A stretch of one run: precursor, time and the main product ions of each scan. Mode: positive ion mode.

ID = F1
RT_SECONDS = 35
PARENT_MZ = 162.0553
Peak m/z  Abund
-------------------
87.0419   38
97.0611   55
101.0601  47
127.0542  38
134.0615  31
139.0421  47
145.0749  28
148.0332  31
151.0398  36
158.0061  65
162.0565  999

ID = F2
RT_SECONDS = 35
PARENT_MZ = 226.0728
Peak m/z  Abund
-------------------
80.0476   520
100.0389  479
102.0625  603
105.9876  999
111.0787  687
117.0549  562
118.0833  520
124.0221  583
132.9589  708
134.9456  458
144.0817  500
145.0460  749
147.0799  541
154.0746  479
155.9776  603
163.0621  874
163.9401  520
195.1128  562
198.9592  479
204.9658  562
207.0526  583
209.0061  458

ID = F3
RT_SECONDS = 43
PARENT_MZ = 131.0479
Peak m/z  Abund
-------------------
84.0790   146
84.9611   110
85.0039   73
86.0966   210
103.0515  999
104.0589  107
124.9944  70
131.0506  473

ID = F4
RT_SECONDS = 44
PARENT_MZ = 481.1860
Peak m/z  Abund
-------------------
81.9886   148
131.0688  91
140.0692  54
166.0781  67
219.0432  56
247.9663  81
257.0560  59
284.1166  72
285.0979  70
290.0508  54
317.2399  62
337.1720  48
345.1668  64
391.7944  72
416.4008  72
418.5043  75
419.1532  70
426.7995  62
455.9720  67
464.9508  91
479.1630  46
481.1905  999

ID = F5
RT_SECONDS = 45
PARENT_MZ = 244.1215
Peak m/z  Abund
-------------------
115.0470  400
116.8956  584
120.0793  630
135.9688  338
137.0740  323
158.0955  446
166.0868  999
168.1018  369
185.0975  307
186.9615  384
204.8746  307
206.1817  415
207.1137  277
225.1246  369
231.1711  261
239.9346  492

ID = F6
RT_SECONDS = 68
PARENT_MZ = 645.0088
Peak m/z  Abund
-------------------
196.9513  225
202.9633  252
211.0050  171
215.9444  216
303.9758  171
358.2414  216
376.9182  198
406.1118  189
437.0456  225
440.8138  198
451.4425  225
487.0747  189
510.4406  648
524.0396  198
585.1064  180
596.2498  261
610.0151  162
625.1243  153
642.2244  288
643.0901  288
645.0112  999

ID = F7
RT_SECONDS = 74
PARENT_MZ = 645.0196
Peak m/z  Abund
-------------------
222.9648  608
231.0091  478
244.9868  478
275.9287  456
280.0665  456
386.9060  412
397.2081  434
418.3971  500
431.0232  695
438.0751  412
462.9284  695
488.1059  586
497.0480  521
510.2814  478
513.0977  564
517.1914  999
528.8603  478
542.5652  695
559.7616  651
573.9180  434
601.0129  500
645.0278  955

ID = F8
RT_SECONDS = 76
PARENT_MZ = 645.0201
Peak m/z  Abund
-------------------
115.0360  186
320.8379  133
345.2129  140
396.0005  127
442.1083  186
467.9271  200
494.0305  160
496.9205  320
497.5473  127
503.9774  213
552.8160  240
565.8557  200
585.0267  166
589.1086  140
619.0266  133
627.2117  133
641.5005  146
641.9967  240
645.0117  999

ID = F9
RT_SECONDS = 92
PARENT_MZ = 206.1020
Peak m/z  Abund
-------------------
87.0460   47
115.0466  56
118.0630  129
130.0644  58
132.0828  52
142.0692  92
144.0837  108
146.0332  32
146.0603  337
147.0584  40
148.0634  52
149.1347  52
159.0928  93
169.9816  58
170.0620  68
176.9683  53
181.9465  35
188.0272  53
188.0689  999
189.0746  37

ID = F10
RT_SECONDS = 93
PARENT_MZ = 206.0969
Peak m/z  Abund
-------------------
87.0428   35
115.0534  42
118.0637  59
119.9944  37
122.0584  33
130.0677  35
132.0791  33
144.0813  152
146.0594  467
147.0647  71
159.0888  62
163.9199  34
170.0540  30
171.0621  38
173.0492  48
188.0699  999
189.0426  31
189.0713  96
191.0120  40

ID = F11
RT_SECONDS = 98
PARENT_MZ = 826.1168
Peak m/z  Abund
-------------------
123.9930  63
145.0800  51
188.0686  87
189.0700  49
205.0993  298
208.1108  61
246.9803  53
247.9357  77
317.0889  59
336.0831  67
352.9398  51
371.9660  61
455.9711  53
540.0027  118
550.7971  55
556.6405  124
558.0224  67
589.5778  65
622.0336  999
623.0400  115
653.8742  53
719.4751  63

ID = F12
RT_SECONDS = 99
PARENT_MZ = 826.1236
Peak m/z  Abund
-------------------
125.9948  82
159.0938  72
188.0698  173
205.0962  356
206.0972  151
287.9431  107
289.9478  72
371.9584  79
389.4436  76
393.9803  85
394.9681  72
407.1205  85
419.1427  82
434.1214  88
535.0042  72
596.4731  88
622.0269  999
623.0295  158
652.9714  104
747.0217  91
751.5893  91
753.3219  91

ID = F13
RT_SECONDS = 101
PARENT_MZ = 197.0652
Peak m/z  Abund
-------------------
109.0635  30
112.9760  38
126.0608  35
131.9782  42
135.1161  44
140.0476  127
147.0190  28
154.9633  80
158.0334  45
162.9930  35
177.0000  35
197.0677  999

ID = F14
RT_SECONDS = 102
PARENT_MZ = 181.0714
Peak m/z  Abund
-------------------
95.9693   76
97.9697   114
111.9677  61
113.9625  158
124.0466  117
131.9702  67
148.0191  79
155.9759  70
157.9769  47
159.9662  169
177.9820  70
181.0734  999

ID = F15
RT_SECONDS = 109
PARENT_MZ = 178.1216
Peak m/z  Abund
-------------------
84.9578   59
99.0799   93
119.0468  391
128.9518  174
135.9458  93
137.0324  90
146.9593  112
153.8624  93
153.9316  59
158.9606  78
178.1240  999

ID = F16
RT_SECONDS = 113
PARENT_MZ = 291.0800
Peak m/z  Abund
-------------------
115.0022  43
122.0285  31
133.0145  35
137.0428  36
144.0931  57
177.0445  182
178.0365  40
180.9839  36
184.8752  49
190.0907  38
195.0496  31
205.0074  36
207.0569  30
216.1991  43
221.0684  82
223.1721  36
231.0829  101
245.1364  42
284.1180  47
289.0907  638
289.1743  240
291.0809  999

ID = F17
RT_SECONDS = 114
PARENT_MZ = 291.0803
Peak m/z  Abund
-------------------
118.9953  27
128.0734  30
133.0226  39
143.0254  26
159.0348  32
176.9652  48
178.0393  31
178.9940  41
187.0781  32
195.0536  48
221.0668  53
225.0550  27
232.0921  61
249.0447  54
265.0943  51
266.1004  27
267.8870  46
273.0554  29
279.9164  33
289.0871  412
289.1729  74
291.0819  999

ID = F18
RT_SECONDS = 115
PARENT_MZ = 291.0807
Peak m/z  Abund
-------------------
133.0198  94
142.1018  66
145.0156  64
163.0233  64
165.0660  74
172.0841  62
176.0718  54
177.0448  197
195.0552  72
205.0179  52
206.9686  64
215.0874  60
221.0731  233
230.0842  66
231.0759  90
233.0719  58
249.0408  104
266.0949  52
271.1062  76
279.0982  68
289.0895  453
291.0836  999

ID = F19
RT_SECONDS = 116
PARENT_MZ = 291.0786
Peak m/z  Abund
-------------------
133.0707  50
157.0802  48
172.0750  64
177.0479  82
195.0531  153
203.0667  50
205.0171  89
221.0735  156
222.0333  103
232.0912  59
239.0856  60
247.1153  73
248.0358  87
265.0960  80
271.1109  105
272.0795  64
273.1733  44
280.9518  52
287.8390  43
289.0867  602
289.1912  66
291.0817  999

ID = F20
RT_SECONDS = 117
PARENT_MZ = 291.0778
Peak m/z  Abund
-------------------
85.1007   65
133.0206  68
157.0223  48
159.0297  48
179.8705  46
199.0433  44
201.1402  44
221.0694  51
221.1429  61
231.0849  99
232.0871  48
248.9627  51
250.0950  49
250.9600  61
251.0530  44
257.0368  49
265.1012  48
266.0957  89
279.9962  51
289.0349  49
289.0902  999
289.1798  146

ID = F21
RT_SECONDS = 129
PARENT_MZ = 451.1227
Peak m/z  Abund
-------------------
86.0944   56
97.0306   61
130.0914  70
131.0775  53
142.9361  55
147.1115  125
179.0854  61
199.1529  58
218.1526  68
239.1105  53
270.1038  51
304.3633  56
331.1747  65
347.1434  55
371.0845  51
381.0784  55
393.0030  51
412.9307  67
417.5120  82
428.9823  65
449.1522  60
451.1183  999

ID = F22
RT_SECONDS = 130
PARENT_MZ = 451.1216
Peak m/z  Abund
-------------------
112.0204  63
142.9369  95
178.1094  107
185.1281  67
207.1365  65
219.0577  56
239.0858  63
283.1171  79
288.1224  53
289.1458  53
335.9308  53
338.0230  114
348.9885  53
349.2343  60
386.1305  53
402.1670  60
416.3593  91
432.1467  63
433.2121  65
439.6529  65
449.2462  70
451.1237  999

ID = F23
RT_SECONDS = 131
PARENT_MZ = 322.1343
Peak m/z  Abund
-------------------
113.0329  35
128.0680  33
131.0827  34
262.1363  39
275.1384  43
277.0945  56
319.1332  33
320.1396  999
322.1363  161

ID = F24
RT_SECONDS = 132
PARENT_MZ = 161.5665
Peak m/z  Abund
-------------------
91.0245   68
100.0266  80
100.9899  96
113.0357  138
114.0894  45
117.0381  64
119.0002  137
126.0441  599
132.0480  60
133.0139  64
139.0529  999
143.0082  94
144.0711  57
148.0351  72
148.0568  734
149.0608  70
155.8635  62

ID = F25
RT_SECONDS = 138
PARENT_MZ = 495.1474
Peak m/z  Abund
-------------------
97.0269   37
172.1010  41
173.1098  47
180.0986  781
181.1013  57
198.1073  71
200.1137  42
219.1477  39
222.7645  42
230.0546  42
237.0815  39
242.1547  44
297.9173  53
306.0500  42
337.2209  102
338.2076  55
341.1949  42
375.1951  71
415.0216  38
453.8472  42
477.9761  41
495.1505  999

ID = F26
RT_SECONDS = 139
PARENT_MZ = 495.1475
Peak m/z  Abund
-------------------
164.0700  26
180.0234  31
180.0996  403
181.1025  33
195.0648  47
234.0775  28
264.0648  28
279.1288  31
312.1355  28
335.0996  42
337.2131  88
341.1010  28
358.1241  37
375.1822  43
375.2014  42
376.2004  32
405.7822  35
472.0751  27
479.0810  28
479.2235  31
493.1797  27
495.1458  999

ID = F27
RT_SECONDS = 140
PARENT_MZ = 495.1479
Peak m/z  Abund
-------------------
140.0726  26
142.9393  47
150.0508  29
158.1098  28
173.0261  24
180.0961  118
202.9984  27
206.0815  25
217.0678  23
221.0774  37
319.0187  27
337.2117  58
341.1663  28
357.1456  33
375.0382  26
375.1966  75
389.6608  25
407.4272  25
460.1610  24
493.1569  34
493.2392  24
495.1483  999

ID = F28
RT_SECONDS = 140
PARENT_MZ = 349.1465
Peak m/z  Abund
-------------------
106.0446  99
124.0769  137
129.1029  112
140.0682  116
173.0735  128
175.0653  99
180.1007  128
182.0797  137
187.0925  141
214.0762  95
224.0827  124
244.8550  112
251.0762  95
254.0844  215
261.1478  99
276.1236  91
308.0402  112
313.1349  99
328.0257  104
331.1203  95
342.1785  137
349.1495  999

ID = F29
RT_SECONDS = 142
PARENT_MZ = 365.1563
Peak m/z  Abund
-------------------
305.1553  103
363.1625  999
365.1573  314

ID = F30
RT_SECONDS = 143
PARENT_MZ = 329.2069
Peak m/z  Abund
-------------------
89.0592   974
90.0623   72
133.0855  999
134.0889  101
177.1121  397
178.1160  63
221.1390  70
239.1494  65
283.1765  100
327.2014  913
329.2049  35

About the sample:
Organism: Homo sapiens
Acquired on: maXis
Preparation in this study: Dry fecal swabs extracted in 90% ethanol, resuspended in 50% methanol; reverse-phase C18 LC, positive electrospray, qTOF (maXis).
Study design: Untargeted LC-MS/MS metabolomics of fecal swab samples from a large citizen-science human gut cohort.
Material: feces
Clinical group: healthy
Extract: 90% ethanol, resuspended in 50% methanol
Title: AmericanGut3K dataset
